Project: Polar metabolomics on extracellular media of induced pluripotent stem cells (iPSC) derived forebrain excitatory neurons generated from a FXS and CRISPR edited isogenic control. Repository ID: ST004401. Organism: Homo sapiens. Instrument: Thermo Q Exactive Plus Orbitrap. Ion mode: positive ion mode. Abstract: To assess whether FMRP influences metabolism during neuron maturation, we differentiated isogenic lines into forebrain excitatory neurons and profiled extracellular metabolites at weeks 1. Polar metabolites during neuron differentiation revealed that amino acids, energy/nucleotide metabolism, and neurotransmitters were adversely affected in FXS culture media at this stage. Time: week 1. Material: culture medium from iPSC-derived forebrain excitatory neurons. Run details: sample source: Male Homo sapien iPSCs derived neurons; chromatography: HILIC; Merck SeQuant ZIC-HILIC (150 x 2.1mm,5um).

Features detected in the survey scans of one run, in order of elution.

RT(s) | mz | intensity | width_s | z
675 | 223.945 | 7.3e4 | 13 | -
675 | 239.922 | 5.9e4 | 12 | -
675 | 354.026 | 4.0e4 | 25 | -
675 | 84.056 | 2.3e4 | 10 | -
675 | 81.070 | 2.1e4 | 35 | -
675 | 113.091 | 2.1e4 | 12 | -
676 | 222.911 | 4.6e4 | 9 | -
676 | 204.913 | 3.8e4 | 10 | -
676 | 94.045 | 2.8e4 | 19 | -
676 | 135.077 | 2.7e4 | 36 | -
676 | 174.112 | 2.0e4 | 7 | -
677 | 164.128 | 5.2e4 | 29 | -
677 | 156.070 | 2.2e4 | 16 | -
677 | 143.011 | 2.1e4 | 15 | -
679 | 91.030 | 9.8e4 | 154 | -
679 | 118.082 | 7.8e4 | 42 | -
679 | 291.640 | 2.9e4 | 16 | -
679 | 373.322 | 2.6e4 | 26 | -
679 | 123.081 | 2.5e4 | 15 | -
680 | 95.061 | 4.6e5 | 29 | -
680 | 192.102 | 3.1e4 | 111 | -
680 | 300.969 | 3.0e4 | 32 | -
680 | 200.041 | 2.7e4 | 13 | -
680 | 118.069 | 2.6e4 | 19 | -
680 | 160.116 | 2.0e4 | 22 | -
682 | 251.096 | 2.7e4 | 22 | -
682 | 283.165 | 2.5e4 | 84 | -
682 | 113.035 | 2.1e4 | 16 | -
683 | 237.196 | 4.1e4 | 238 | -
683 | 150.077 | 3.7e4 | 173 | -
683 | 251.989 | 2.9e4 | 12 | -
683 | 83.050 | 2.3e4 | 28 | -
685 | 203.007 | 1.1e5 | 77 | -
685 | 235.080 | 3.0e4 | 68 | -
685 | 186.149 | 2.6e4 | 31 | -
685 | 222.149 | 2.1e4 | 20 | -
686 | 163.075 | 4.1e4 | 177 | -
686 | 216.066 | 3.8e4 | 33 | -
686 | 188.129 | 3.7e4 | 130 | -
686 | 195.138 | 2.2e4 | 32 | -
686 | 365.105 | 2.2e4 | 10 | -
686 | 324.217 | 2.1e4 | 22 | -
686 | 196.170 | 2.0e4 | 12 | -
686 | 122.060 | 2.0e4 | 10 | -
686 | 236.073 | 1.8e4 | 15 | -
688 | 97.076 | 2.1e5 | 237 | -
688 | 73.077 | 1.1e5 | 135 | -
688 | 218.984 | 9.6e4 | 78 | -
688 | 206.025 | 2.8e4 | 68 | -
688 | 257.148 | 2.5e4 | 13 | -
688 | 137.107 | 2.5e4 | 23 | -
688 | 124.004 | 2.4e4 | 38 | -
688 | 141.085 | 2.3e4 | 16 | -
689 | 118.091 | 9.1e4 | 153 | -
689 | 201.973 | 6.3e4 | 77 | -
689 | 202.108 | 3.3e4 | 115 | -
689 | 167.093 | 2.4e4 | 28 | -
689 | 113.060 | 1.8e4 | 13 | -
691 | 142.948 | 1.3e5 | 80 | -
691 | 189.160 | 3.6e4 | 17 | -
691 | 106.052 | 2.7e4 | 23 | -
691 | 244.902 | 2.1e4 | 25 | -
691 | 183.113 | 2.0e4 | 12 | -
692 | 104.037 | 2.9e4 | 70 | -
692 | 130.098 | 2.9e4 | 63 | -
692 | 194.940 | 2.7e4 | 65 | -
692 | 85.051 | 2.2e4 | 16 | -
694 | 186.912 | 4.1e4 | 73 | -
695 | 220.925 | 5.0e4 | 39 | -
695 | 100.025 | 3.8e4 | 93 | -
695 | 300.645 | 2.5e4 | 12 | -
695 | 187.945 | 1.8e4 | 16 | -
696 | 120.081 | 2.6e5 | 47 | -
696 | 140.071 | 3.3e4 | 112 | -
696 | 140.997 | 2.1e4 | 13 | -
696 | 212.986 | 2.1e4 | 20 | -
698 | 222.920 | 5.6e4 | 60 | -
698 | 239.932 | 4.1e4 | 74 | -
698 | 168.102 | 3.3e4 | 111 | -
698 | 142.052 | 3.1e4 | 81 | -
698 | 232.040 | 2.9e4 | 80 | -
698 | 147.055 | 2.6e4 | 9 | -
698 | 107.071 | 2.4e4 | 17 | -
698 | 316.188 | 2.3e4 | 19 | -
698 | 183.168 | 2.2e4 | 20 | -
698 | 340.267 | 2.2e4 | 15 | -
698 | 108.056 | 2.2e4 | 28 | -
698 | 203.107 | 2.1e4 | 17 | -
699 | 174.112 | 2.4e4 | 35 | -
699 | 134.081 | 1.8e4 | 15 | -
701 | 133.097 | 2.8e5 | 19 | -
701 | 106.053 | 2.4e4 | 23 | -
701 | 196.133 | 2.1e4 | 15 | -
701 | 84.064 | 2.0e4 | 12 | -
701 | 370.233 | 1.6e4 | 13 | -
702 | 238.898 | 3.1e4 | 67 | -
702 | 276.975 | 2.2e4 | 36 | -
702 | 275.175 | 2.1e4 | 12 | -
702 | 119.049 | 2.1e4 | 22 | -
704 | 220.040 | 3.1e4 | 26 | -
